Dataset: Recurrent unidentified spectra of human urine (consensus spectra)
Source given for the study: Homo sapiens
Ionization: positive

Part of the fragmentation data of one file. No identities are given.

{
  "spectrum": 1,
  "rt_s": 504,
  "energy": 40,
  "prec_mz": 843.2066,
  "moz": [321.077, 277.086, 260.059, 259.075, 206.049, 188.038, 134.012],
  "y": [52, 375, 105, 999, 60, 37, 21]
}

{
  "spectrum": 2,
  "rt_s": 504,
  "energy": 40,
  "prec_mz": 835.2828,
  "moz": [348.122, 325.051, 300.155, 299.071, 281.079, 278.090, 277.086, 264.053, 263.069, 262.072, 260.079, 259.075, 258.045, 210.042, 196.026, 192.032, 164.021, 146.011, 70.065],
  "y": [27, 29, 21, 58, 291, 24, 38, 53, 999, 24, 72, 100, 58, 45, 45, 35, 28, 25, 24]
}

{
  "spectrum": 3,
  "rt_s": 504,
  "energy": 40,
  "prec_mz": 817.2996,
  "moz": [425.129, 381.138, 331.135, 330.137, 325.067, 324.967, 307.087, 289.077, 287.101, 281.079, 279.092, 263.097, 263.069, 260.079, 259.076, 130.050, 84.045],
  "y": [252, 68, 45, 41, 21, 68, 999, 33, 66, 54, 24, 197, 130, 26, 47, 36, 30]
}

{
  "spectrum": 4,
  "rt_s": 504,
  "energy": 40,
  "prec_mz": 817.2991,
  "moz": [683.778, 425.129, 418.120, 398.117, 381.141, 348.113, 331.133, 324.967, 307.087, 306.956, 293.058, 287.101, 281.079, 279.093, 275.048, 263.097, 263.069, 260.079, 259.076, 234.022, 178.228, 130.050, 129.066],
  "y": [20, 197, 28, 25, 72, 28, 38, 95, 999, 30, 27, 100, 56, 28, 67, 181, 139, 36, 65, 35, 52, 46, 22]
}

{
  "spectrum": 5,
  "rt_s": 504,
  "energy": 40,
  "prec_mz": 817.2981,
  "moz": [425.129, 417.135, 407.116, 381.141, 331.134, 330.137, 329.134, 324.968, 313.123, 307.087, 289.077, 287.100, 281.080, 279.092, 263.097, 263.069, 260.079, 259.076, 178.227, 130.050],
  "y": [234, 21, 22, 64, 57, 30, 29, 58, 25, 999, 44, 79, 41, 26, 160, 148, 26, 77, 52, 51]
}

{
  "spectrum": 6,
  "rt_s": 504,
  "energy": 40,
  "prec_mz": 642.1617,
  "moz": [377.066, 339.087, 321.076, 303.066, 290.034, 277.086, 262.039, 260.060, 259.076, 238.039, 220.029, 206.049, 188.039, 146.061],
  "y": [23, 22, 131, 57, 49, 258, 23, 77, 999, 36, 25, 62, 34, 25]
}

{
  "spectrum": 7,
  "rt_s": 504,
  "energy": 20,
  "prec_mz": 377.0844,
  "moz": [377.084, 359.073, 349.059, 334.993, 333.000, 297.053, 295.026, 279.054, 273.053, 271.050, 259.076, 253.038, 219.076, 215.053, 201.112, 201.102, 201.075, 199.036, 197.042, 195.122, 185.021, 179.031, 120.081, 120.003],
  "y": [999, 23, 6, 20, 6, 43, 6, 26, 8, 12, 6, 14, 9, 45, 12, 17, 5, 6, 9, 7, 18, 11, 13, 15]
}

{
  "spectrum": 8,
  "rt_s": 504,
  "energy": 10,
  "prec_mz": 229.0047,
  "moz": [229.006, 206.049, 201.010, 186.983, 182.999, 168.972, 158.988, 147.044],
  "y": [437, 30, 999, 102, 29, 22, 39, 24]
}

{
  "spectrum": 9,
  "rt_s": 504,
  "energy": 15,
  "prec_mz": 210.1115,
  "moz": [210.112, 192.102, 186.983, 168.973, 164.082, 164.071, 158.988, 121.029, 96.045],
  "y": [999, 10, 106, 22, 10, 8, 23, 11, 7]
}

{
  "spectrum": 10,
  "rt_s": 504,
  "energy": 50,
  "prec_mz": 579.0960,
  "moz": [278.070, 277.086, 275.070, 271.049, 260.060, 259.076, 253.038, 248.059, 242.049, 236.059, 232.064, 230.049, 224.059, 218.049, 206.049, 192.033, 191.038, 188.038, 178.225, 160.028, 159.044, 152.023, 142.018, 141.034, 134.013, 130.050, 116.002, 97.992, 56.965],
  "y": [52, 211, 50, 37, 312, 999, 80, 44, 49, 91, 30, 36, 127, 344, 472, 55, 54, 198, 33, 50, 35, 30, 36, 30, 354, 25, 356, 150, 37]
}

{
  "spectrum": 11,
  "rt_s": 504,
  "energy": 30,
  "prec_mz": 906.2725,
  "moz": [844.682, 573.667, 554.089, 487.046, 466.129, 461.948, 437.030, 422.140, 404.129, 377.066, 375.087, 368.000, 365.416, 363.086, 344.923, 344.128, 339.085, 338.066, 335.982, 333.966, 332.968, 321.076, 303.065, 302.036, 299.089, 287.101, 277.087, 277.048, 276.041, 259.076, 235.007, 222.922, 210.154, 178.229, 101.123, 53.038],
  "y": [40, 38, 94, 43, 114, 37, 79, 96, 119, 296, 38, 46, 27, 85, 33, 73, 55, 36, 46, 120, 37, 380, 174, 36, 37, 67, 286, 157, 179, 999, 39, 35, 37, 56, 40, 42]
}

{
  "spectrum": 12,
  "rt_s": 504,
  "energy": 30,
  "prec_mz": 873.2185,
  "moz": [693.384, 691.386, 675.235, 671.047, 559.918, 529.150, 485.160, 468.135, 392.332, 384.031, 378.061, 361.050, 339.087, 321.077, 309.083, 303.332, 303.066, 288.995, 288.105, 287.100, 277.299, 277.086, 263.069, 260.060, 259.076, 256.737, 189.810, 164.145, 130.050, 127.087, 122.872, 109.875, 82.111, 81.073, 70.065, 64.005],
  "y": [29, 26, 29, 27, 24, 203, 584, 40, 26, 27, 24, 25, 69, 352, 34, 26, 139, 24, 30, 120, 24, 378, 26, 29, 999, 25, 22, 24, 36, 39, 23, 23, 25, 26, 64, 22]
}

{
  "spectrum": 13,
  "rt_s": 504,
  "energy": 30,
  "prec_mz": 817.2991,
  "moz": [774.985, 706.187, 663.627, 601.436, 600.950, 596.839, 553.189, 536.161, 535.178, 473.122, 473.020, 425.129, 417.136, 348.117, 347.163, 331.134, 330.137, 329.135, 325.069, 324.967, 319.038, 307.087, 307.058, 293.059, 287.101, 281.079, 275.048, 263.097, 263.069, 260.079, 259.076, 192.143, 152.890, 130.050, 117.867, 85.940],
  "y": [24, 26, 25, 23, 26, 20, 181, 45, 31, 34, 50, 290, 77, 29, 22, 51, 28, 28, 76, 119, 26, 999, 40, 24, 291, 31, 64, 23, 110, 25, 23, 22, 20, 54, 20, 23]
}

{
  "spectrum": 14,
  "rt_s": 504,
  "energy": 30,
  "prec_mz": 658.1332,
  "moz": [544.927, 520.088, 438.113, 421.086, 420.102, 393.039, 389.809, 378.051, 374.989, 361.025, 360.042, 348.017, 319.038, 307.088, 302.012, 301.027, 293.059, 290.013, 287.100, 278.012, 277.087, 276.032, 275.048, 274.040, 273.032, 267.794, 260.009, 259.076, 234.022, 200.968, 168.066, 146.061, 138.055, 136.076, 130.050, 115.134],
  "y": [29, 29, 66, 64, 30, 30, 33, 435, 46, 37, 30, 49, 295, 69, 29, 50, 583, 39, 35, 205, 32, 54, 999, 83, 245, 29, 59, 92, 84, 31, 38, 29, 30, 31, 49, 29]
}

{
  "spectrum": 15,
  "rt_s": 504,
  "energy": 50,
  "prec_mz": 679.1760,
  "moz": [275.043, 257.033, 243.053, 239.022, 225.043, 219.053, 213.043, 201.043, 195.032, 190.986, 185.048, 184.036, 183.032, 172.975, 169.053, 167.037, 165.021, 164.070, 153.021, 148.975, 144.980, 134.995, 130.964, 116.985, 112.954, 98.975, 84.080, 74.974, 70.064, 56.964],
  "y": [78, 430, 108, 157, 216, 164, 146, 999, 161, 150, 58, 42, 763, 119, 33, 52, 91, 85, 48, 430, 52, 112, 277, 330, 49, 387, 60, 69, 86, 449]
}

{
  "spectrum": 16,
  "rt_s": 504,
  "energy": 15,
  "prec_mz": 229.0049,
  "moz": [205.966, 201.010, 186.983, 183.000, 168.973, 158.988],
  "y": [22, 999, 135, 53, 22, 181]
}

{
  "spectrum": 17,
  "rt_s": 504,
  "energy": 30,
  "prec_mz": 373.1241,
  "moz": [254.033, 242.047, 197.079, 196.059, 185.055, 181.068, 180.064, 162.054, 143.117, 136.074, 132.100, 118.063, 105.032, 94.063, 86.095, 85.027],
  "y": [27, 22, 47, 21, 94, 51, 999, 91, 22, 37, 31, 20, 33, 44, 56, 22]
}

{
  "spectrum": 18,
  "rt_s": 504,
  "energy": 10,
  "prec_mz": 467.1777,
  "moz": [467.177, 291.145],
  "y": [999, 21]
}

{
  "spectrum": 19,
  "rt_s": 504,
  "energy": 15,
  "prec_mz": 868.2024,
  "moz": [604.091, 567.176, 560.134, 529.059, 524.134, 523.187],
  "y": [322, 999, 22, 95, 242, 31]
}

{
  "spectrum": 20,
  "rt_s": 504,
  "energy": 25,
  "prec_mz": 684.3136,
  "moz": [420.202, 244.170],
  "y": [999, 36]
}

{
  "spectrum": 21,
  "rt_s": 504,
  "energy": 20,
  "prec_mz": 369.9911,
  "moz": [369.991, 326.055, 308.045, 290.034, 207.054, 194.081, 194.053, 193.050, 150.008],
  "y": [58, 74, 999, 432, 21, 32, 116, 77, 23]
}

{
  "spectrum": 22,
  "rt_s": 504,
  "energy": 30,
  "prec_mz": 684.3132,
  "moz": [420.202, 244.170],
  "y": [999, 106]
}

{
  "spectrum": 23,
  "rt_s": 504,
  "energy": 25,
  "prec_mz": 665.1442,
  "moz": [567.177, 523.187, 479.197, 462.170, 461.186, 431.124, 419.044, 401.033, 395.128, 377.118, 345.112, 344.128, 339.087, 327.102, 321.076, 303.065, 282.991, 277.086, 259.076],
  "y": [468, 184, 342, 104, 62, 38, 95, 999, 134, 118, 47, 952, 80, 43, 430, 135, 25, 363, 993]
}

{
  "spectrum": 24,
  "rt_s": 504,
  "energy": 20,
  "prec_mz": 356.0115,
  "moz": [351.006, 341.060, 332.995, 314.985, 283.175, 271.049, 253.038, 235.028, 180.102, 180.066, 177.055, 164.042, 163.039, 133.086, 89.060, 74.097],
  "y": [174, 24, 931, 167, 88, 500, 999, 109, 61, 28, 28, 44, 36, 32, 28, 362]
}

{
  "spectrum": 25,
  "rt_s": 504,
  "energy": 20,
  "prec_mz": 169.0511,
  "moz": [169.051, 160.990, 158.988, 151.076, 150.936, 147.038, 146.030, 141.070, 138.033, 134.974, 134.030, 125.025, 123.081, 116.963, 112.017, 109.065, 100.076, 95.086, 89.060, 86.956, 81.070, 70.065],
  "y": [464, 113, 98, 28, 20, 999, 45, 21, 535, 41, 103, 466, 37, 70, 160, 27, 31, 25, 23, 31, 23, 69]
}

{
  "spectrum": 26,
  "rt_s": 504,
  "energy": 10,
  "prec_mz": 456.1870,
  "moz": [456.187, 397.113, 280.155, 138.022],
  "y": [999, 25, 18, 12]
}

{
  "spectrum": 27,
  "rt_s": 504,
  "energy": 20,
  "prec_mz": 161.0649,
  "moz": [161.065, 150.980, 148.057, 145.018, 139.052, 132.970, 126.044, 119.002, 117.039, 116.975, 113.036, 104.031],
  "y": [966, 42, 78, 27, 999, 247, 429, 35, 95, 95, 62, 70]
}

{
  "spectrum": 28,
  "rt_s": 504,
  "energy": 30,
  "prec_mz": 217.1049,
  "moz": [217.105, 173.013, 155.070, 118.049, 91.054, 74.097],
  "y": [999, 8, 6, 5, 9, 20]
}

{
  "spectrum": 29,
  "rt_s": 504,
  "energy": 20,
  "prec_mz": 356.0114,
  "moz": [351.006, 341.061, 338.091, 332.996, 314.985, 309.901, 283.176, 273.008, 271.049, 253.039, 235.028, 180.102, 180.066, 177.055, 164.043, 74.097],
  "y": [161, 23, 37, 939, 180, 23, 22, 24, 502, 999, 114, 58, 33, 25, 23, 193]
}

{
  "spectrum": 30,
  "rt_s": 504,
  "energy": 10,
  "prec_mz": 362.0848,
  "moz": [362.085, 321.076, 319.108, 277.048, 259.076, 199.021, 186.052],
  "y": [999, 16, 6, 11, 10, 8, 81]
}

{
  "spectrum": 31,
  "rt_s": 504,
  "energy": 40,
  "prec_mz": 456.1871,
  "moz": [397.113, 221.081, 177.055],
  "y": [28, 999, 20]
}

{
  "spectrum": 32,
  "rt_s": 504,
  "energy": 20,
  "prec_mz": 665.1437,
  "moz": [568.179, 567.177, 523.187, 479.197, 462.170, 419.043, 401.033, 395.128, 377.117, 344.129, 321.076, 303.065, 287.100, 277.086, 259.075],
  "y": [22, 999, 168, 202, 48, 73, 868, 34, 29, 251, 101, 23, 20, 33, 117]
}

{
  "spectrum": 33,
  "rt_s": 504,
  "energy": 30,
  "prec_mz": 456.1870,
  "moz": [456.188, 397.113, 280.155, 221.081],
  "y": [43, 347, 172, 999]
}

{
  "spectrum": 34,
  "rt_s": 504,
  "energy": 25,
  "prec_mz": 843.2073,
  "moz": [579.095, 499.139, 455.149, 339.087, 321.076, 303.065, 287.100, 277.086, 259.076],
  "y": [194, 999, 125, 119, 778, 234, 76, 135, 497]
}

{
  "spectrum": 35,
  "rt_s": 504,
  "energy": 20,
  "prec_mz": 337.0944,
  "moz": [337.095, 294.072, 293.069, 275.059, 275.044, 264.061, 249.042, 205.016],
  "y": [999, 6, 128, 7, 15, 9, 52, 19]
}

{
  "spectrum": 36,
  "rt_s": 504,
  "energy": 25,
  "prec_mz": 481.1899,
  "moz": [481.190, 305.158],
  "y": [160, 999]
}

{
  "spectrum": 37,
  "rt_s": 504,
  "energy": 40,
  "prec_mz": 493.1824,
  "moz": [198.092, 183.068],
  "y": [999, 173]
}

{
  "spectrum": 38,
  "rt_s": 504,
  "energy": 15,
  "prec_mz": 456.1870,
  "moz": [456.187, 397.113, 280.155, 221.081, 138.022],
  "y": [999, 171, 135, 27, 15]
}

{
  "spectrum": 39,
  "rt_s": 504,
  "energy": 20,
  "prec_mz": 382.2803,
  "moz": [382.280, 296.057, 283.175, 279.044, 278.046, 262.111, 241.031, 207.064, 206.081, 118.086, 100.112],
  "y": [21, 47, 67, 72, 454, 30, 25, 30, 71, 30, 999]
}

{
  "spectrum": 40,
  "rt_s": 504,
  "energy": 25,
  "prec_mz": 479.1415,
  "moz": [479.141, 395.128, 377.117, 344.129, 327.102, 321.076, 303.109, 285.124, 285.098, 277.086, 277.049, 275.048, 274.040, 259.076, 241.072],
  "y": [783, 35, 38, 259, 27, 51, 999, 85, 62, 249, 77, 27, 24, 772, 26]
}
